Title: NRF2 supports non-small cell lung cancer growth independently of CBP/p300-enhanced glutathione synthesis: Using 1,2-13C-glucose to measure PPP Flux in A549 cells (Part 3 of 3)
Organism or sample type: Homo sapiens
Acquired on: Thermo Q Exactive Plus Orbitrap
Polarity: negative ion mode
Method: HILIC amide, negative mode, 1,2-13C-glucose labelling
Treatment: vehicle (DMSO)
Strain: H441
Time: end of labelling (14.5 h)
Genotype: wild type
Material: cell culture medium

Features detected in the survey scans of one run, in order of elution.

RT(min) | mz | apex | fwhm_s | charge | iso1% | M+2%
0.88 | 134.894 | 1.8e6 | 2 | - | - | -
0.89 | 61.987 | 6.8e6 | 2 | - | - | -
0.90 | 135.970 | 3.8e6 | 4 | 1 | 3 | 5
0.90 | 160.910 | 3.0e6 | 117 | - | - | -
0.90 | 251.096 | 3.3e6 | 3 | 1 | 12 | 6
0.90 | 473.400 | 3.5e6 | 3 | 1 | 36 | 6
0.91 | 695.312 | 3.0e6 | 3 | 1 | 37 | 10
0.91 | 91.021 | 1.6e6 | 2 | - | - | -
0.92 | 407.247 | 3.8e6 | 3 | 1 | 24 | 8
0.93 | 165.040 | 7.5e6 | 4 | 1 | 5 | 8
0.93 | 119.016 | 1.2e6 | 12 | 1 | 12 | -
0.94 | 60.016 | 1.2e7 | 1 | 1 | 1 | 1
0.94 | 205.159 | 6.2e6 | 3 | 1 | 17 | -
0.94 | 61.017 | 4.7e6 | 1 | 1 | 4 | -
0.94 | 91.021 | 3.6e6 | 3 | - | - | -
0.94 | 112.984 | 1.5e7 | 3 | 1 | 2 | -
0.95 | 379.252 | 1.7e6 | 3 | 1 | 25 | -
0.95 | 315.075 | 1.7e6 | 3 | 1 | 14 | -
0.95 | 283.264 | 1.0e8 | 3 | 1 | 19 | 2
0.95 | 313.078 | 1.3e7 | 3 | - | - | -
0.95 | 314.078 | 2.3e6 | 4 | - | - | -
0.96 | 447.064 | 2.8e6 | 4 | 1 | 31 | 20
0.96 | 371.066 | 2.5e6 | 3 | 1 | 28 | 20
0.96 | 488.238 | 1.2e6 | 3 | - | - | -
0.96 | 658.517 | 2.0e6 | 3 | 1 | 45 | -
0.96 | 281.248 | 2.0e6 | 3 | 1 | 23 | 36
0.97 | 434.266 | 4.7e7 | 4 | 1 | 24 | 4
0.97 | 374.245 | 4.2e7 | 4 | 1 | 21 | 3
0.97 | 420.250 | 9.1e6 | 5 | 1 | 25 | -
0.97 | 410.221 | 5.5e6 | 4 | 1 | 23 | 31
0.97 | 65.013 | 4.2e6 | 4 | 1 | 5 | -
0.97 | 417.251 | 4.0e6 | 3 | 1 | 24 | -
0.97 | 269.248 | 3.8e6 | 3 | 1 | 21 | -
0.97 | 255.233 | 1.3e8 | 3 | 1 | 17 | 2
0.97 | 239.059 | 3.9e7 | 3 | 1 | 2 | 10
0.97 | 60.016 | 1.3e7 | 3 | - | - | -
0.97 | 240.058 | 4.8e6 | 3 | 1 | 11 | -
0.97 | 630.485 | 2.8e6 | 3 | 1 | 37 | 9
0.97 | 351.221 | 2.2e6 | 3 | 1 | 18 | -
0.97 | 219.102 | 1.4e6 | 2 | 1 | 18 | -
0.98 | 223.028 | 1.2e7 | 3 | 1 | 3 | 11
0.98 | 297.047 | 7.8e6 | 3 | - | - | -
0.98 | 373.045 | 6.7e6 | 4 | 1 | 24 | 18
0.98 | 91.029 | 3.1e6 | 1 | - | - | -
0.98 | 224.027 | 1.6e6 | 3 | 1 | 12 | 9
0.98 | 61.987 | 8.9e6 | 4 | - | - | -
0.98 | 241.217 | 2.5e6 | 3 | 1 | 15 | -
0.98 | 298.046 | 1.5e6 | 3 | - | - | -
0.98 | 61.017 | 5.1e6 | 2 | - | - | -
0.98 | 119.034 | 1.8e6 | 1 | - | - | -
0.98 | 299.044 | 1.2e6 | 3 | 1 | 12 | -
0.99 | 60.016 | 1.4e7 | 1 | - | - | -
0.99 | 227.201 | 9.2e6 | 3 | 1 | 16 | -
0.99 | 437.240 | 8.3e6 | 5 | 1 | 24 | -
0.99 | 91.029 | 4.3e6 | 2 | 1 | 7 | -
0.99 | 65.013 | 3.3e6 | 1 | - | - | -
1.00 | 297.243 | 1.7e6 | 4 | 1 | 18 | -
1.01 | 116.927 | 1.7e7 | 7 | - | - | -
1.01 | 60.016 | 1.3e7 | 2 | - | - | -
1.01 | 117.927 | 1.9e6 | 10 | - | - | -
1.01 | 119.034 | 1.7e6 | 6 | - | - | -
1.01 | 61.987 | 9.7e6 | 2 | - | - | -
1.01 | 65.013 | 3.7e6 | 2 | - | - | -
1.02 | 165.040 | 1.7e7 | 3 | 1 | 5 | 7
1.02 | 124.990 | 4.6e6 | 1 | - | - | -
1.02 | 299.259 | 1.8e6 | 3 | 1 | 17 | -
1.02 | 166.039 | 1.8e6 | 3 | 1 | 8 | 4
1.03 | 225.061 | 8.0e6 | 3 | 1 | 5 | 7
1.03 | 241.039 | 2.0e6 | 3 | - | - | -
1.03 | 68.013 | 1.4e6 | 2 | - | - | -
1.03 | 269.212 | 1.2e6 | 3 | 1 | 20 | -
1.04 | 61.987 | 8.9e6 | 1 | - | - | -
1.04 | 299.026 | 3.4e6 | 3 | - | - | -
1.04 | 380.032 | 1.9e6 | 3 | 1 | 21 | 14
1.05 | 124.990 | 1.1e7 | 3 | 1 | 2 | 5
1.05 | 96.959 | 1.2e6 | 3 | - | - | -
1.05 | 61.987 | 9.3e6 | 1 | - | - | -
1.06 | 293.176 | 2.4e6 | 3 | 1 | 20 | -
1.06 | 60.016 | 1.2e7 | 3 | 1 | 1 | -
1.08 | 194.905 | 2.5e6 | 7 | - | - | -
1.09 | 65.013 | 3.7e6 | 2 | - | - | -
1.10 | 60.016 | 1.2e7 | 1 | - | - | -
1.10 | 61.987 | 1.8e7 | 3 | - | - | -
1.10 | 157.122 | 2.9e6 | 3 | 1 | 9 | -
1.11 | 248.973 | 1.0e8 | 152 | - | - | -
1.11 | 158.911 | 3.3e6 | 116 | - | - | -
1.11 | 146.965 | 8.2e6 | 7 | - | - | -
1.11 | 65.013 | 3.8e6 | 1 | - | - | -
1.11 | 97.039 | 1.3e6 | 2 | 1 | 6 | -
1.12 | 61.987 | 2.0e7 | 1 | - | - | -
1.13 | 209.948 | 6.0e6 | 2 | 1 | 11 | 14
1.13 | 130.991 | 3.7e6 | 5 | - | - | -
1.13 | 225.926 | 2.6e6 | 3 | - | - | -
1.13 | 61.987 | 2.2e7 | 2 | - | - | -
1.13 | 60.016 | 1.3e7 | 4 | - | - | -
1.13 | 161.913 | 3.1e6 | 3 | - | - | -
1.13 | 134.893 | 2.4e6 | 6 | - | - | -
1.14 | 458.010 | 1.4e6 | 2 | 1 | 21 | 15
1.14 | 60.016 | 1.1e7 | 2 | - | - | -
1.15 | 61.987 | 2.0e7 | 3 | - | - | -
1.15 | 225.007 | 4.6e6 | 3 | 1 | 3 | 9
1.15 | 65.013 | 4.0e6 | 3 | - | - | -
1.15 | 306.014 | 2.1e6 | 2 | - | - | -
1.16 | 61.017 | 4.8e6 | 1 | - | - | -
1.17 | 129.055 | 4.4e6 | 3 | 1 | 7 | -
1.18 | 65.013 | 4.2e6 | 2 | - | - | -
1.21 | 106.040 | 1.8e6 | 2 | 1 | 6 | -
1.22 | 60.016 | 1.3e7 | 3 | 1 | 1 | -
1.22 | 349.251 | 2.4e6 | 3 | 1 | 24 | 3
1.22 | 83.024 | 1.3e6 | 3 | 1 | 3 | -
1.24 | 134.893 | 1.4e6 | 8 | - | - | -
1.25 | 173.117 | 1.4e7 | 2 | 1 | 10 | -
1.25 | 333.091 | 6.0e6 | 2 | 1 | 19 | 4
1.25 | 192.048 | 4.5e6 | 2 | 1 | 11 | 5
1.25 | 60.016 | 1.3e7 | 1 | - | - | -
1.25 | 61.017 | 5.5e6 | 2 | - | - | -
1.25 | 171.102 | 2.2e6 | 2 | 1 | 9 | -
1.25 | 329.233 | 1.2e6 | 2 | 1 | 18 | -
1.26 | 242.176 | 2.4e6 | 2 | 1 | 15 | -
1.27 | 60.016 | 1.4e7 | 2 | - | - | -
1.27 | 65.013 | 4.1e6 | 8 | - | - | -
1.27 | 172.957 | 1.3e6 | 26 | - | - | -
1.28 | 61.987 | 1.3e7 | 3 | - | - | -
1.28 | 217.002 | 3.0e6 | 50 | 1 | 8 | -
1.28 | 119.034 | 2.1e6 | 9 | - | - | -
1.29 | 60.016 | 1.3e7 | 2 | - | - | -
1.30 | 61.017 | 5.6e6 | 4 | - | - | -
1.30 | 119.034 | 2.1e6 | 3 | - | - | -
1.31 | 60.016 | 1.4e7 | 2 | - | - | -
1.32 | 61.987 | 1.3e7 | 4 | - | - | -
1.34 | 121.028 | 1.4e6 | 3 | 1 | 9 | -
1.34 | 78.918 | 1.3e6 | 1 | - | - | -
1.35 | 119.034 | 1.8e6 | 3 | - | - | -
1.36 | 78.918 | 1.9e6 | 3 | - | - | -
1.36 | 121.028 | 1.3e6 | 3 | - | - | -
1.36 | 80.915 | 2.0e6 | 4 | - | - | -
1.37 | 61.987 | 9.6e6 | 1 | - | - | -
1.37 | 65.013 | 3.5e6 | 2 | - | - | -
1.39 | 119.034 | 1.8e6 | 1 | - | - | -
1.39 | 61.987 | 1.0e7 | 2 | - | - | -
1.39 | 65.013 | 2.9e6 | 1 | - | - | -
1.39 | 249.976 | 2.4e6 | 147 | - | - | -
1.40 | 119.034 | 1.8e6 | 1 | - | - | -
1.42 | 60.016 | 1.3e7 | 2 | - | - | -
1.42 | 65.013 | 3.6e6 | 2 | - | - | -
1.43 | 61.017 | 5.2e6 | 1 | 1 | 3 | -
1.44 | 61.017 | 5.2e6 | 1 | 1 | 3 | -
1.45 | 119.034 | 1.7e6 | 7 | - | - | -
1.46 | 61.017 | 5.3e6 | 4 | - | - | -
1.47 | 61.987 | 1.1e7 | 3 | - | - | -
1.48 | 60.016 | 1.2e7 | 3 | 1 | 1 | -
1.50 | 61.987 | 1.1e7 | 2 | - | - | -
1.51 | 60.016 | 1.3e7 | 2 | - | - | -
1.51 | 61.017 | 5.1e6 | 1 | - | - | -
1.53 | 60.016 | 1.3e7 | 2 | - | - | -
1.55 | 61.017 | 5.3e6 | 3 | - | - | -
1.55 | 61.987 | 1.2e7 | 4 | - | - | -
1.55 | 141.016 | 6.7e6 | 118 | 1 | 5 | -
1.56 | 65.013 | 4.1e6 | 9 | - | - | -
1.57 | 60.016 | 1.3e7 | 1 | - | - | -
1.57 | 61.987 | 1.1e7 | 2 | - | - | -
1.59 | 61.987 | 1.2e7 | 1 | - | - | -
1.60 | 61.987 | 1.2e7 | 1 | - | - | -
1.61 | 61.987 | 1.2e7 | 1 | - | - | -
1.62 | 61.017 | 5.3e6 | 3 | - | - | -
1.64 | 60.016 | 1.3e7 | 5 | - | - | -
1.65 | 119.034 | 2.0e6 | 11 | - | - | -
1.66 | 61.987 | 1.2e7 | 2 | - | - | -
1.66 | 90.018 | 3.5e6 | 2 | - | - | -
1.68 | 146.965 | 5.4e6 | 29 | - | - | -
1.68 | 90.018 | 4.0e6 | 2 | - | - | -
1.69 | 61.017 | 5.4e6 | 4 | - | - | -
1.70 | 61.987 | 1.3e7 | 3 | - | - | -
1.70 | 90.017 | 4.1e6 | 3 | - | - | -
1.71 | 60.016 | 1.2e7 | 2 | - | - | -
1.71 | 61.987 | 1.2e7 | 1 | - | - | -
1.74 | 61.017 | 5.4e6 | 6 | - | - | -
1.74 | 119.034 | 1.8e6 | 2 | - | - | -
1.75 | 94.979 | 1.3e6 | 3 | 1 | 4 | -
1.78 | 119.034 | 1.8e6 | 3 | - | - | -
1.79 | 65.013 | 3.8e6 | 11 | - | - | -
1.80 | 60.016 | 1.3e7 | 3 | - | - | -
1.80 | 61.987 | 1.1e7 | 1 | - | - | -
1.81 | 61.987 | 1.2e7 | 3 | - | - | -
1.82 | 119.034 | 1.6e6 | 2 | - | - | -
1.85 | 65.013 | 4.0e6 | 7 | - | - | -
1.87 | 60.016 | 1.1e7 | 2 | 1 | 1 | -
1.89 | 61.987 | 1.1e7 | 2 | - | - | -
1.91 | 117.927 | 1.8e6 | 20 | 1 | 8 | -
1.91 | 116.927 | 1.5e7 | 53 | - | - | -
1.91 | 158.938 | 1.3e6 | 10 | - | - | -
1.91 | 155.001 | 5.1e6 | 4 | - | - | -
1.91 | 134.893 | 2.0e6 | 2 | - | - | -
1.92 | 60.016 | 1.2e7 | 1 | - | - | -
1.93 | 121.028 | 2.1e6 | 3 | 1 | 9 | -
1.94 | 165.018 | 8.0e6 | 5 | - | - | -
1.94 | 119.034 | 1.7e6 | 11 | - | - | -
1.94 | 134.893 | 1.6e6 | 3 | - | - | -
1.96 | 60.016 | 1.2e7 | 2 | - | - | -
1.96 | 61.987 | 9.9e6 | 1 | - | - | -
